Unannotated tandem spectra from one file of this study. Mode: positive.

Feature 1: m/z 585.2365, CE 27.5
strong (>30%): 162.0549 424.1859
medium (5-30%): 275.1403 368.1989 406.1733 585.2377
weak (<5%): 273.1242 396.1918

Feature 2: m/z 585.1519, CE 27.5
strong (>30%): 143.0190 185.0296 227.0400 245.0504 271.0298 585.1514
medium (5-30%): 145.0347 155.0188 161.0295 167.0190 173.0294 197.0300 199.0452 203.0400 209.0297 213.0611 215.0405 241.0556 243.0351 253.0196 259.0666 261.0456 263.0615 289.0405 303.0558 363.0770 373.0601 383.1037 391.0703 423.0983 523.1520 553.1247
weak (<5%): 183.0505 257.0515 405.0893 535.1199

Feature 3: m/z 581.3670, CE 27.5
strong (>30%): 581.3663
medium (5-30%): 144.1024
weak (<5%): 58.0659 88.0083 145.1059 201.9899 243.1178

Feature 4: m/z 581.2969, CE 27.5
strong (>30%): 581.2998
weak (<5%): 57.0710 71.8873 83.0501 85.0535 147.1175 149.0288 240.8438 337.0251 381.1126 425.3724 451.8316 500.8970

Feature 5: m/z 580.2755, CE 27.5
strong (>30%): 383.1495 443.1699
medium (5-30%): 72.0814 74.8831 160.0305 245.0475 333.9090

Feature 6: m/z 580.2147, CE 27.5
strong (>30%): 84.0564 254.1136 580.2131
medium (5-30%): 418.1609
weak (<5%): 194.0812

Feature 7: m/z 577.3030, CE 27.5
strong (>30%): 408.1918 577.3032
medium (5-30%): 271.1073 364.2016 382.2130 438.2022 547.2916
weak (<5%): 380.1976 391.1653

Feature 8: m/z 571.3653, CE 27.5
strong (>30%): 160.0758 186.0915 187.0993 571.3651
medium (5-30%): 217.1333 218.1416

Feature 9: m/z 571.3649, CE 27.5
strong (>30%): 160.0757 186.0915 187.0993 218.1414 571.3644
medium (5-30%): 170.0965 217.1332 384.2400

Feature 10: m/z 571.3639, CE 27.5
strong (>30%): 160.0758 186.0915 187.0993 571.3644
medium (5-30%): 184.0735 217.1335 218.1415
weak (<5%): 170.0963

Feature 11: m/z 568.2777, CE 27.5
strong (>30%): 163.0390 220.0968 568.2775
medium (5-30%): 70.0660 72.0816 84.0815 112.1123 332.1600 389.2196 406.2455
weak (<5%): 129.1391 135.0442 219.0759 261.0869 314.1507

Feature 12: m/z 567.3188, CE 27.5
strong (>30%): 100.1126
medium (5-30%): 567.3182

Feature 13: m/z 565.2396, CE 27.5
strong (>30%): 160.0757 186.0914 187.0992 218.1414 295.0600 325.0706 337.0706 349.0706 391.0811 427.1028 511.1238 529.1343 547.1445 565.2383
medium (5-30%): 121.0286 294.0517 307.0601 309.0760 317.1859 321.0757 333.0756 335.0911 345.0757 351.0861 361.0703 363.0862 373.0698 375.0876 379.0811 409.0919 415.0800 475.1216 481.1129 499.1223 521.2496
weak (<5%): 403.0825

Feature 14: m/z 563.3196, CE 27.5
strong (>30%): 563.3193
weak (<5%): 62.0868 62.9960 71.9957 86.8652 95.0868 111.0153 390.0040 464.4609

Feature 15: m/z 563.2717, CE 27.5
strong (>30%): 84.0564 226.1551
medium (5-30%): 114.1281 208.1447
weak (<5%): 401.2699

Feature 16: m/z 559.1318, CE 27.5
strong (>30%): 559.1314
medium (5-30%): 129.9785 226.9693 350.7664 357.2277 553.0992
weak (<5%): 66.0381

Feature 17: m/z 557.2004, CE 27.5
strong (>30%): 557.1992
medium (5-30%): 383.1497
weak (<5%): 99.0365 167.0707 497.1819 535.2350 539.8463

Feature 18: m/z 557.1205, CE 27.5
strong (>30%): 143.0191 169.0345 185.0298 187.0453 227.0400 245.0509 275.0248 557.1201
medium (5-30%): 145.0351 155.0187 159.0505 161.0294 167.0190 173.0298 189.0243 203.0399 213.0246 231.0349 257.0141 263.0617 383.1031 395.0679 539.1082
weak (<5%): 101.0088 119.0190 171.0141 293.0350 335.0464 377.0567 521.1025

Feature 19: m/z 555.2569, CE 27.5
strong (>30%): 100.0875 294.1688
medium (5-30%): 73.0642 86.0720 87.0797 172.1319 235.1203 295.1758 555.2650
weak (<5%): 72.0815 234.1361

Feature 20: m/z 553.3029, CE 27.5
strong (>30%): 86.0972
medium (5-30%): 468.2129 553.3035
weak (<5%): 522.2596

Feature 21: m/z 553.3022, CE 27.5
strong (>30%): 100.1126
medium (5-30%): 553.3018

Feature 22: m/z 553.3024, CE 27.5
strong (>30%): 100.1126
medium (5-30%): 553.3024

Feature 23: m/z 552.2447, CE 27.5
strong (>30%): 383.1489 443.1702
medium (5-30%): 229.0856 248.0835 263.1052 276.0791 290.0931 291.1016 308.1034 315.0863 337.1070 350.1157 351.1223 353.1022 368.1254
weak (<5%): 167.0703 201.0910 231.1021 293.0816 307.0968 319.0974 323.1278 336.0986

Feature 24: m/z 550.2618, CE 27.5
strong (>30%): 84.0564 388.2076 550.2611
medium (5-30%): 131.0495 151.0390 163.0757 208.1445 226.1549 268.1667 328.1867 370.1970
weak (<5%): 85.0289 170.0967

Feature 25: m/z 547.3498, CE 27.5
strong (>30%): 114.1281
medium (5-30%): 547.3492

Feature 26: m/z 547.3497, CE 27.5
strong (>30%): 114.1281
medium (5-30%): 547.3496

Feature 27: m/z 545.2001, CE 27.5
strong (>30%): 545.1980
weak (<5%): 64.0810 70.0660 123.0127 186.0919 187.0954 383.1440 498.0276 521.3154

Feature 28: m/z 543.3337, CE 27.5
strong (>30%): 160.0757 186.0914 187.0992 218.1413 543.3340
medium (5-30%): 217.1328

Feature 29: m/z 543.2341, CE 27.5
strong (>30%): 160.0758 186.0915 543.2332
medium (5-30%): 187.0993 218.1419
weak (<5%): 217.1337

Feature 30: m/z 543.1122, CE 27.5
strong (>30%): 543.1165
weak (<5%): 63.0545 296.1197 453.1587

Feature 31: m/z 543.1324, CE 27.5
strong (>30%): 543.1320
weak (<5%): 85.0290 198.9698 276.9981 372.0851 403.1262 428.3535

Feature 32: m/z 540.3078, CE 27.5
strong (>30%): 100.1126
medium (5-30%): 540.3073

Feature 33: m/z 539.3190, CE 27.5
strong (>30%): 539.3192
weak (<5%): 51.0642 60.0742 104.1073 184.0728 253.0750 322.2408 409.1943 484.8229

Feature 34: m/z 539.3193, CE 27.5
strong (>30%): 539.3193
weak (<5%): 89.9172 184.0739 253.9484

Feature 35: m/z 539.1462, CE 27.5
strong (>30%): 143.0192 185.0295 227.0401 245.0506 257.0504 275.0611 539.1444
medium (5-30%): 119.0193 145.0345 155.0190 161.0296 163.0384 167.0190 173.0296 195.0498 197.0303 203.0407 221.0303 239.0405 255.0768 256.0800 263.0611 274.0894 305.0714 317.0722 365.0695 377.0917 383.1060
weak (<5%): 169.0350 187.0461 203.0216 245.0270 259.0452 287.0622

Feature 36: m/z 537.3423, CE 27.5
strong (>30%): 392.1945
medium (5-30%): 164.0702 289.1550 408.1899 478.2692 537.3411

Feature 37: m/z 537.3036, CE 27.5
strong (>30%): 537.3040
weak (<5%): 101.9071 121.0275 314.3839

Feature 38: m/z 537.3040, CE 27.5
strong (>30%): 537.3035
weak (<5%): 81.0705 87.9725 99.1237 132.8625 159.8923 177.0548 460.5201

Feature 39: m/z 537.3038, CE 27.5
strong (>30%): 537.3031
weak (<5%): 203.0526 215.1391 236.1493 237.1515 260.9160 267.1289 416.3832

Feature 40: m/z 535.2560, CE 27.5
strong (>30%): 160.0758 186.0916 535.2554
medium (5-30%): 187.0994 217.1336 218.1417

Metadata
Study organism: Selaginella moellendorffii
Instrument: Q Exactive
Data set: Reference metabolome of Selaginella moellendorffii, several tissues, redundant spectra removed
